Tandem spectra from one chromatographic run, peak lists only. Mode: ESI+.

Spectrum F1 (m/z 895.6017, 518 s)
mz,intensity
86.096,29
184.071,37
721.453,27
725.562,34
753.567,26
780.548,85
782.563,81
783.569,27
830.569,44
832.586,65
833.587,47
834.585,25
835.675,100
836.668,39
837.678,25

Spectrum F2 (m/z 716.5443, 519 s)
mz,intensity
89.060,11
103.074,6
133.084,7
147.101,6
184.073,100
185.078,8
191.127,5
417.232,5
575.501,75
576.511,22
577.508,11

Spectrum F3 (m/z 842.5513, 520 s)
mz,intensity
184.072,100
185.074,16
186.075,6
205.142,7
597.490,13
721.480,12
723.489,15
724.494,8
725.548,9
726.576,6
780.552,20
781.505,7
781.555,14
782.565,38
783.511,10
783.570,32
784.577,6
838.642,8
839.651,8
840.518,9
840.590,13
842.561,10

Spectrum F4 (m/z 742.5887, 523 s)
mz,intensity
89.060,3
133.085,6
184.073,100
185.076,5
257.138,4
599.498,4
601.522,8
603.536,23
604.555,6
605.545,16
606.553,4

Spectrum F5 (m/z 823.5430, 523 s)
mz,intensity
184.072,100
185.077,9

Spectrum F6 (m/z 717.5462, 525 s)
mz,intensity
89.059,3
97.101,3
104.108,3
133.085,4
184.072,100
185.076,6
191.127,4
337.266,4
575.504,52
576.509,21
577.507,7

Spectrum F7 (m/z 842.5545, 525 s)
mz,intensity
86.095,14
133.089,6
146.981,8
184.072,100
185.076,20
598.490,8
657.523,8
723.480,8
725.556,7
779.540,6
780.551,28
781.515,7
781.554,10
782.573,42
783.510,11
783.570,18
838.531,5
838.616,11
839.575,5
839.657,8
840.541,7
840.589,9

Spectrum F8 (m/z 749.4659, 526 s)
mz,intensity
95.085,6
103.075,6
107.087,3
133.084,5
184.072,100
185.075,5
203.171,9
307.302,5
361.273,54
362.276,5
392.289,12
568.502,8
570.510,4
605.548,19
606.557,9
607.555,4
611.537,4
692.497,13
693.502,6
694.498,4
746.583,6
747.582,4

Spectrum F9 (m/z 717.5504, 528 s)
mz,intensity
89.059,7
101.096,3
109.099,4
125.002,3
133.083,4
175.080,4
184.073,100
185.077,4
239.236,3
249.168,3
575.505,56
576.510,27
577.499,6
715.366,3

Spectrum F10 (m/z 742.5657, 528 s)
mz,intensity
89.058,8
133.086,5
184.073,100
185.078,3
599.503,3
601.520,23
602.522,7
603.538,17
604.537,3
605.555,9

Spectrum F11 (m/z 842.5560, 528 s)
mz,intensity
146.983,4
184.072,100
185.079,9
316.867,3
504.350,4
597.482,6
654.609,5
655.610,6
721.480,3
722.480,5
723.502,10
778.524,5
779.608,9
780.547,16
781.545,11
782.566,32
783.482,4
783.567,14
784.547,3
838.617,4
840.516,6
840.588,13

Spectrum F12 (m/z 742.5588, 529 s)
mz,intensity
133.084,6
147.101,5
177.111,3
184.072,100
185.072,4
601.524,22
602.522,7
603.532,14
604.534,5
605.554,20
703.469,3

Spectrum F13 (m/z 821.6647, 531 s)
mz,intensity
133.082,3
147.101,3
184.072,100
185.077,5
759.502,3
817.656,4
817.710,11
818.604,42
818.710,6
819.609,29

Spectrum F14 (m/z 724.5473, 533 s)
mz,intensity
86.096,3
89.057,4
121.099,4
129.053,3
133.085,5
146.980,5
184.073,100
185.074,4
203.178,7
279.265,4
287.239,3
361.273,66
362.276,21
364.262,15
365.257,3
438.302,4
542.495,6
543.488,4
544.507,3
583.511,9
666.489,10
668.500,4

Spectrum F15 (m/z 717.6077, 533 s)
mz,intensity
81.031,3
89.059,6
133.084,12
184.073,100
185.074,6
186.122,3
555.345,3
575.501,27
576.512,7

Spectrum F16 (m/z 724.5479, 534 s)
mz,intensity
81.069,4
86.096,4
95.086,4
109.101,4
133.085,4
146.985,3
184.073,100
185.075,5
203.178,6
266.286,5
269.227,9
279.267,6
280.271,4
361.273,55
362.276,16
363.278,4
364.259,21
365.265,4
542.489,14
583.505,7
666.488,6
667.491,5

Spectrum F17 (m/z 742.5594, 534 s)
mz,intensity
89.059,4
133.084,7
184.072,100
185.076,8
601.523,26
602.468,3
602.521,10
603.536,15
605.550,6

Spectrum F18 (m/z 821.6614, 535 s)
mz,intensity
89.059,5
158.091,4
184.072,100
185.075,3
635.495,4
806.563,6
807.572,5
817.709,5
818.606,41
818.707,4
819.605,29
821.652,13

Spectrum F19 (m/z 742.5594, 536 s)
mz,intensity
89.059,5
147.099,5
177.111,3
184.073,100
185.074,6
601.520,25
602.517,12
603.535,12
605.553,9
703.472,3

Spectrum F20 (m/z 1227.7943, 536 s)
mz,intensity
204.085,79
366.137,12
520.510,100
521.510,45
522.513,10
528.204,9
538.524,41
539.522,14
682.563,12
690.248,10
780.566,9
782.570,18
806.565,24
807.585,7
813.674,7
844.612,15
845.616,10
862.644,7
1006.662,24
1007.667,18
1024.681,12
1209.740,17

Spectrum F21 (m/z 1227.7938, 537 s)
mz,intensity
204.085,91
205.094,9
366.139,16
520.510,100
521.514,33
538.520,40
539.537,12
682.561,16
690.243,14
700.579,10
782.576,12
804.569,10
806.564,23
807.582,19
844.607,22
845.629,16
1006.676,27
1007.680,9
1024.673,9
1025.673,18
1209.741,15
1210.740,16

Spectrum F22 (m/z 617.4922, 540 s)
mz,intensity
138.054,28
147.096,4
252.267,4
264.263,12
274.277,4
290.929,4
337.235,10
339.249,11
351.963,11
393.968,13
411.986,4
413.978,10
414.950,4
415.964,9
455.985,9
475.995,24
477.989,39
521.517,4
540.006,100
558.017,22
615.457,9
615.594,6

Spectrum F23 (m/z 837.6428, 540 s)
mz,intensity
86.096,5
146.980,5
184.072,100
185.074,7
650.516,3
652.601,4
776.591,13
777.590,5
778.612,4
782.567,4
833.585,9
834.598,4
835.617,5
835.667,14

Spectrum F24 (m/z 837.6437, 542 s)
mz,intensity
184.072,100
185.076,6
652.600,7
653.603,4
776.590,11
777.607,5
778.627,4
780.557,4
782.580,4
833.581,5
834.601,4
835.605,4
835.670,15
837.633,8

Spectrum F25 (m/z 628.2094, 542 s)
mz,intensity
73.046,14
181.090,13
223.061,32
225.043,15
265.148,10
266.992,14
267.993,12
281.054,21
282.049,10
285.009,31
286.003,12
297.086,13
299.059,50
301.062,18
355.070,100
356.075,23
357.064,44
359.028,17
360.029,10
371.098,34
429.088,26
625.030,14

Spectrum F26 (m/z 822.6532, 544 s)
mz,intensity
86.095,5
133.086,5
159.137,4
184.072,100
185.074,13
290.180,6
751.566,4
753.605,5
765.597,6
804.533,6
806.564,7
807.568,4
808.582,7
818.603,35
818.715,4
819.613,23
820.608,18
820.665,17

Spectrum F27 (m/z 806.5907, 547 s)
mz,intensity
86.095,4
146.981,9
184.072,100
185.075,6
623.505,5
625.516,5
747.494,9
748.496,3
749.508,7

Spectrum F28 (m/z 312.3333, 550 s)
mz,intensity
71.085,26
81.070,26
83.083,44
88.073,100
91.056,27
97.099,36
102.090,94
114.089,56
116.106,25
139.112,24
177.167,23
228.233,33

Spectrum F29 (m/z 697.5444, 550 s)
mz,intensity
86.095,10
87.078,4
133.087,5
146.981,22
158.094,3
184.068,20
191.128,5
339.295,4
379.175,4
514.357,3
514.460,100
515.467,35
516.473,7
524.651,4
638.455,78
639.456,39
640.454,7

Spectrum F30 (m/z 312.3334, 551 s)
mz,intensity
81.070,34
88.074,100
93.071,42
95.085,34
102.090,100
144.137,28
163.150,24

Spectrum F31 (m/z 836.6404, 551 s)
mz,intensity
146.981,6
184.072,100
185.075,6
649.517,5
650.520,5
652.600,7
697.530,3
773.508,8
774.513,5
776.598,14
777.605,4
778.610,5
780.552,4
832.584,5
833.588,12
834.601,6

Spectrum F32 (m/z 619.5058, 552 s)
mz,intensity
287.945,3
292.921,3
329.966,4
331.953,5
337.233,11
339.249,12
351.954,4
393.972,15
395.963,4
413.982,5
415.974,12
416.957,4
455.985,17
457.979,4
475.991,15
477.989,38
478.981,5
496.005,5
540.005,100
541.007,6
558.017,39
617.474,13

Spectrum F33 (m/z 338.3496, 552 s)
mz,intensity
67.054,19
69.069,77
71.085,16
79.053,44
81.069,43
83.085,100
86.059,28
93.069,64
95.085,62
97.064,48
97.100,57
100.075,43
107.084,53
109.101,33
111.079,38
111.116,25
114.090,36
121.100,49
125.095,17
135.116,44
139.110,20
149.132,26

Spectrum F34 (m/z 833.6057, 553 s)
mz,intensity
146.980,9
184.072,100
185.077,4
646.489,8
647.496,8
649.516,11
650.520,3
652.598,5
770.481,6
771.484,5
773.511,8
774.512,4
776.591,9
777.595,6
829.556,8
830.564,7

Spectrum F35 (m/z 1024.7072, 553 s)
mz,intensity
264.266,26
265.279,3
491.498,3
502.505,6
503.500,4
520.508,100
521.512,33
522.515,12
523.512,3
538.518,11
539.525,4
682.562,8
683.565,4
698.530,4
782.560,4
806.575,3
809.598,3
828.561,4
844.616,8
845.610,4
1006.668,12
1007.667,12

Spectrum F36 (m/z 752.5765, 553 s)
mz,intensity
89.060,5
133.083,5
184.073,100
203.176,4
305.283,4
361.272,68
362.275,14
364.262,5
387.287,14
388.291,5
390.275,24
391.277,7
392.293,12
413.264,77
414.269,28
484.283,5
485.283,4
609.523,12
697.526,16
698.539,5
749.404,4
750.544,13

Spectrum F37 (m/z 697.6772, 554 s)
mz,intensity
133.084,4
177.116,4
184.073,6
360.323,100
361.326,25
362.333,3
514.459,15
515.466,8
638.452,21
639.460,11

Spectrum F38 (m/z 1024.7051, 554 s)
mz,intensity
264.268,25
502.495,12
503.495,4
520.509,100
521.514,40
522.512,8
538.519,8
682.556,8
806.570,3
808.586,7
809.593,4
828.569,4
829.569,3
844.609,7
845.615,5
1006.671,13
1007.671,5
1008.679,3

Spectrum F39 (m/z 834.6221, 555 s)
mz,intensity
86.097,3
146.981,3
184.072,100
649.519,5
650.527,3
773.509,4
776.595,4
778.604,3
830.563,3
832.583,13

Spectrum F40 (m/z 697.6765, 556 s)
mz,intensity
146.987,10
147.100,6
177.113,7
184.073,11
216.079,4
339.287,6
360.324,100
361.324,29
364.261,6
514.461,43
514.574,6
515.474,12
535.305,5
638.454,53
639.456,19
640.464,9
663.442,5

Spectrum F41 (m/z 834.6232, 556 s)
mz,intensity
86.095,5
146.981,5
184.072,100
185.074,5
649.516,5
773.509,6
774.521,4
776.590,4
832.583,10

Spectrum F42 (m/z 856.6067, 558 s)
mz,intensity
86.097,6
89.059,6
184.072,100
185.082,6
412.186,7
564.406,5
651.529,6
673.515,27
674.521,10
675.524,5
790.578,9
797.529,23
798.523,12
799.517,8
853.683,8
854.592,15

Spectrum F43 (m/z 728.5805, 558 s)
mz,intensity
89.061,3
133.087,3
147.100,3
164.109,3
177.109,3
184.073,100
244.165,3
337.276,3
339.288,14
390.278,5
585.522,6
586.524,4
587.542,5
685.438,4
725.559,4

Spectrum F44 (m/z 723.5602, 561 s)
mz,intensity
86.095,11
87.098,6
133.085,8
146.981,21
159.137,5
184.072,45
185.072,10
186.073,6
339.284,7
361.275,9
362.277,5
364.261,10
390.279,6
437.813,5
540.475,100
541.479,42
542.484,13
585.528,9
664.467,86
665.473,37
666.479,8
668.465,6

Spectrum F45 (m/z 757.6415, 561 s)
mz,intensity
184.072,100
185.076,5

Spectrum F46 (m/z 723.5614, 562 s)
mz,intensity
86.096,5
89.059,7
146.983,15
147.099,6
164.007,8
184.071,45
269.228,4
323.147,4
330.285,4
337.276,11
339.285,9
361.278,7
364.265,7
500.481,5
540.475,83
541.479,36
542.480,15
585.519,18
664.468,100
665.470,55
666.472,14
685.432,6

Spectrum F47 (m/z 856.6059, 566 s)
mz,intensity
86.095,12
133.084,8
146.982,16
184.072,100
185.074,7
186.124,6
191.123,5
651.541,14
652.553,9
671.503,5
673.517,96
674.523,40
675.531,19
676.509,5
731.510,11
795.507,14
797.507,98
798.521,47
799.511,21
800.539,8
853.617,5
854.577,12

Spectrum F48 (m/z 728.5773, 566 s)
mz,intensity
89.059,5
124.997,3
145.121,5
184.072,100
185.075,4
337.274,29
338.275,5
339.287,11
362.277,3
392.293,5
541.477,8
542.482,7
585.524,8
586.531,4
587.537,4
665.474,3
666.473,8
667.478,4
725.552,7
726.554,3

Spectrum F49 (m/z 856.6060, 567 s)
mz,intensity
86.095,10
146.982,29
184.073,49
185.078,10
264.265,6
520.513,8
651.540,8
652.534,6
671.498,6
673.516,91
674.520,48
675.527,14
723.541,11
790.562,6
795.497,7
795.566,5
796.511,5
797.510,100
798.507,54
799.515,34
800.523,9
854.573,6

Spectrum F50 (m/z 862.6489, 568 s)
mz,intensity
184.072,11
252.268,3
264.268,73
265.272,12
282.278,7
490.498,7
502.496,13
503.501,6
504.506,4
520.509,100
521.512,40
522.516,6
603.536,6
808.580,8
809.589,3
844.617,18
845.614,8
858.593,4

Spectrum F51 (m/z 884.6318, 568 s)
mz,intensity
133.087,28
177.110,30
184.070,90
283.022,59
284.012,55
295.966,27
305.978,100
506.356,27
603.532,45
604.538,30
606.319,23
627.534,35
628.532,27
808.578,25
816.590,42
817.593,33
823.652,24
828.544,40
832.579,34
881.456,24
882.492,65
882.601,35

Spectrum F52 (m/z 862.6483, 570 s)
mz,intensity
184.073,8
252.267,5
264.268,75
265.270,14
282.278,10
490.501,6
502.499,19
503.503,8
504.509,4
520.509,100
521.512,37
522.512,10
538.518,3
603.534,4
808.584,5
844.614,17
845.617,11

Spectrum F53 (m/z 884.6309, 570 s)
mz,intensity
184.072,65
283.018,100
283.995,19
284.998,17
305.977,21
306.985,17
502.326,20
506.356,15
603.519,14
604.266,14
628.535,17
723.524,13
816.590,23
824.575,13
828.563,16
830.561,13
881.737,16
882.503,29

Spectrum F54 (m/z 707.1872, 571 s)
mz,intensity
184.071,100
185.076,16
186.077,9
356.072,4
357.069,4

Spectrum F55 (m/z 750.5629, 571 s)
mz,intensity
85.100,6
133.084,3
133.101,4
184.073,100
185.077,12
359.256,6
361.271,13
387.290,16
390.274,3
392.292,3
409.179,4
609.529,6
610.525,3
611.533,11
613.521,5
613.559,13
614.564,4
707.499,6
748.531,4
748.589,5

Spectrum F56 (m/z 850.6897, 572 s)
mz,intensity
89.057,7
125.001,5
133.085,5
146.979,6
147.104,7
164.108,5
177.111,4
178.110,4
184.072,100
651.529,9
671.499,5
673.514,29
708.179,5
782.577,4
790.600,5
791.567,7
794.571,4
795.605,5
797.516,34
847.636,5
848.613,5

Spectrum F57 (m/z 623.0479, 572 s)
mz,intensity
204.971,4
331.951,6
339.244,5
351.964,6
393.971,14
413.977,21
415.972,11
455.989,19
457.980,5
475.991,17
477.988,28
540.004,100
541.010,11
558.015,33

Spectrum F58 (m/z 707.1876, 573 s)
mz,intensity
184.073,100
185.076,19
186.077,6
223.062,3
356.060,3

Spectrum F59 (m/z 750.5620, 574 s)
mz,intensity
86.097,4
120.963,3
123.042,4
147.099,4
151.145,5
164.005,5
177.110,4
184.072,100
185.074,7
186.124,4
283.196,3
359.255,10
361.274,8
387.291,7
388.288,3
611.538,10
612.543,5
613.558,11
614.551,5
707.495,6
747.585,3
748.597,5

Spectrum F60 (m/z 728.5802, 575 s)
mz,intensity
95.085,4
109.101,5
123.115,4
184.072,100
185.076,4
263.236,5
294.312,4
307.299,5
337.273,70
338.276,18
339.287,9
390.282,3
392.295,10
393.296,4
585.534,4
587.544,3

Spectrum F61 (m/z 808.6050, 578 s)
mz,intensity
146.980,10
184.072,100
185.076,4
625.517,9
626.521,5
749.510,10
750.512,5
806.568,6

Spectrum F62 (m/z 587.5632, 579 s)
mz,intensity
185.082,82
315.145,64
558.010,68
585.283,64
585.317,100

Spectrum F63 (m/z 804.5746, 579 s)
mz,intensity
86.096,7
146.981,18
184.072,100
185.075,7
603.534,5
621.487,12
622.486,6
625.516,15
626.520,5
745.478,10
746.483,6
747.490,4
749.508,13
750.514,4

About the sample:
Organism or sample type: Homo sapiens
Acquired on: maXis
Preparation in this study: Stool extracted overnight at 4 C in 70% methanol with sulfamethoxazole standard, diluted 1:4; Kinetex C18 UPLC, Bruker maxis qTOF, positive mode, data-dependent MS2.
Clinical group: inflammatory bowel disease
Material: blood serum
Study: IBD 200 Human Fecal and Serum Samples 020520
